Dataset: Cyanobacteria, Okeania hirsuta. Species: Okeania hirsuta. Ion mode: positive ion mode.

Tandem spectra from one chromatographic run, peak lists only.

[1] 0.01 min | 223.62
strong (>30%): 177.0829 200.7797 205.1710
medium (5-30%): 135.0144 146.9152 149.0769 153.1588 163.0651 165.0769 167.9956 180.1439 181.1760 187.0757 195.1096

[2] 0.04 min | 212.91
strong (>30%): 177.0869 193.9627 195.1743
medium (5-30%): 94.9483 126.0621 143.0015 159.0771 166.0510 167.1412 168.0280 171.1479 178.0661 184.0681 185.0714

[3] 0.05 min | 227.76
strong (>30%): 158.8087 191.0825 209.0695
medium (5-30%): 135.0841 147.1418 149.0747 163.0648 164.9528 175.0755 177.0482 181.0523 186.0672 199.0670 210.1320

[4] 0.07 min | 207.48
strong (>30%): 132.9822 145.1152 151.0032 178.9689 189.0086
medium (5-30%): 88.9938 123.0180 136.9640 146.9696 161.0447 165.0548 184.8394 190.1944 195.0865

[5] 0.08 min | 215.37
strong (>30%): 158.9517 191.8062 196.9731
medium (5-30%): 127.0743 141.0085 142.0789 143.0402 145.0541 173.1017 173.9894 179.1665 186.0739 187.0610 203.1681

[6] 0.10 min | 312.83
strong (>30%): 149.0048 204.7747 266.7756
medium (5-30%): 194.1591 225.8869 253.1892 256.9275 284.1100 284.7778 288.2770 288.9804 294.9385 300.1702 302.9902

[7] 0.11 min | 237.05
strong (>30%): 155.0874 203.1204 213.7725 219.2613
medium (5-30%): 90.9281 147.1559 149.0301 177.0321 180.1238 193.0861 195.0519 201.1826 231.2691 231.9410

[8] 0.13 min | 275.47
strong (>30%): 106.8869 202.8051 217.2491 246.8290 251.8382 257.0500 260.1548
medium (5-30%): 173.1007 214.9194 219.1512 228.9362 251.1125 252.8914 265.0937

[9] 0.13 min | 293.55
strong (>30%): 275.0257
medium (5-30%): 91.0316 100.9384 169.0877 173.1296 219.0134 220.0131 223.2441 233.0863 235.1155 267.7733 269.7287 270.8963 276.0618

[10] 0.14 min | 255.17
strong (>30%): 203.1140 231.7546
medium (5-30%): 121.1617 130.1440 135.1008 147.0000 149.1715 213.2637 219.2006 227.0099 236.9479 248.8135
weak (<5%): 94.9826 97.0798

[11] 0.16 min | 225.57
strong (>30%): 206.9549
medium (5-30%): 94.9209 132.9948 147.0897 167.0885 168.9853 178.9567 180.0208 182.1174 183.9959 189.0706 193.9283 196.9523 220.7757

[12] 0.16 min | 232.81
strong (>30%): 97.9114 158.9226 177.0100 209.7680 214.1528 214.9508
medium (5-30%): 142.1195 162.9116 172.9677 191.0647 197.0157 204.1786 204.9494 209.0220

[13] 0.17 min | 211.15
strong (>30%): 142.0333 159.1655 177.1669 183.0101 193.0081
medium (5-30%): 94.9647 109.0158 113.0225 123.0598 140.9951 146.9713 149.1748 155.1243 165.0679

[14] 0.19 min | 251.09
strong (>30%): 201.1405 227.8676 233.0302 245.0216
medium (5-30%): 169.0973 175.1884 177.0718 191.0646 192.9552 195.1407 204.9169 223.1332 226.8857 245.7568

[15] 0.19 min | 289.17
strong (>30%): 205.1940 271.2218
medium (5-30%): 111.0117 158.9901 177.0062 189.0368 191.1508 215.1603 217.1135 220.9097 232.9889 243.2205 261.1420 265.2998

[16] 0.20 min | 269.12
strong (>30%): 251.1848
medium (5-30%): 132.9497 147.0193 149.0945 161.0848 169.0864 203.1929 205.0135 219.0761 223.0191 233.2477 241.1562
weak (<5%): 95.0392 245.2679

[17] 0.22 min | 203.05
strong (>30%): 133.0267 147.0587 160.9878
medium (5-30%): 94.9844 105.0426 107.0048 108.9352 119.1022 121.0653 123.0296 159.0461 159.9628 175.0113 184.9845

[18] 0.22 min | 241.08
strong (>30%): 195.0390 223.2161
medium (5-30%): 121.0934 141.8690 157.1458 183.0011 185.2150 187.1117 192.8675 198.2311 199.0755 212.9153 214.9911 233.9979

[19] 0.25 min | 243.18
strong (>30%): 196.9536 236.9970
medium (5-30%): 90.9199 100.8684 148.8263 163.0446 173.1393 201.1368 201.8726 216.0799 218.1039 224.8165 228.2777 231.8337

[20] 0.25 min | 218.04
strong (>30%): 113.8473 176.0627 189.9678 194.7674 201.0849 204.8677
medium (5-30%): 148.0722 150.8978 155.9847 156.8840 160.9966 175.0616 197.1051 203.0857

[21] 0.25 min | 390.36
strong (>30%): 148.8608 166.8783 265.0753 277.1706 296.2115 302.2215 321.8796 333.3784 340.7143 361.2521 361.9221 364.9879 366.3831 375.0676

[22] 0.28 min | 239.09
strong (>30%): 163.0964 203.0682 221.0506
medium (5-30%): 88.9739 98.9166 132.8795 155.0405 160.9569 179.2110 193.1998 203.8989 210.1477 211.1283 214.7922

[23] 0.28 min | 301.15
strong (>30%): 241.2841 244.7467 254.3198 255.0745 276.8289 283.3199 290.7791
medium (5-30%): 145.1427 197.9868 263.8084 274.8921 282.0250 289.9780 297.1155

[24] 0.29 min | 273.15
strong (>30%): 255.0464
medium (5-30%): 214.8252 226.9891 244.7284 258.8883
weak (<5%): 163.0414 189.0154 191.2040 203.0448 205.0448 216.1648 216.8981 229.2256 264.9662

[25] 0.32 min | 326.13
strong (>30%): 233.1941 253.0772 307.2254
medium (5-30%): 152.0200 174.9061 183.0854 188.9015 251.0881 279.2443 282.0492 294.3360 297.6971 305.2514 308.3333

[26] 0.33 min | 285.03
strong (>30%): 222.9919 267.0908
medium (5-30%): 171.1522 186.8640 203.2191 215.1895 227.1061 228.9852 238.7635 240.1456 243.8398 249.1934 257.0396 260.7887

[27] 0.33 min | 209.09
strong (>30%): 139.0519 165.1204 166.9190 173.0738 180.9999 190.9188 194.0856
medium (5-30%): 127.1092 149.0953 151.0288 163.0130 165.8299 177.1357 179.1985

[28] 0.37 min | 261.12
strong (>30%): 166.8990 215.2537 243.1954
medium (5-30%): 169.1987 176.2192 190.9805 198.9257 201.1063 202.8483 205.1975 216.9448 242.1254 247.7735 255.7504

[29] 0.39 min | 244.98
strong (>30%): 150.9073 217.1338 227.0905
medium (5-30%): 127.1056 130.8484 157.0750 164.0238 167.9499 173.1460 199.1439 214.9767 218.9632 226.1859 234.0616

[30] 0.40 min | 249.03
strong (>30%): 192.9155 203.1811 204.9842 221.1483 230.7725
medium (5-30%): 161.0653 175.0383 175.9772 177.0879 179.0371 189.0072 196.1693 225.9410 244.8947
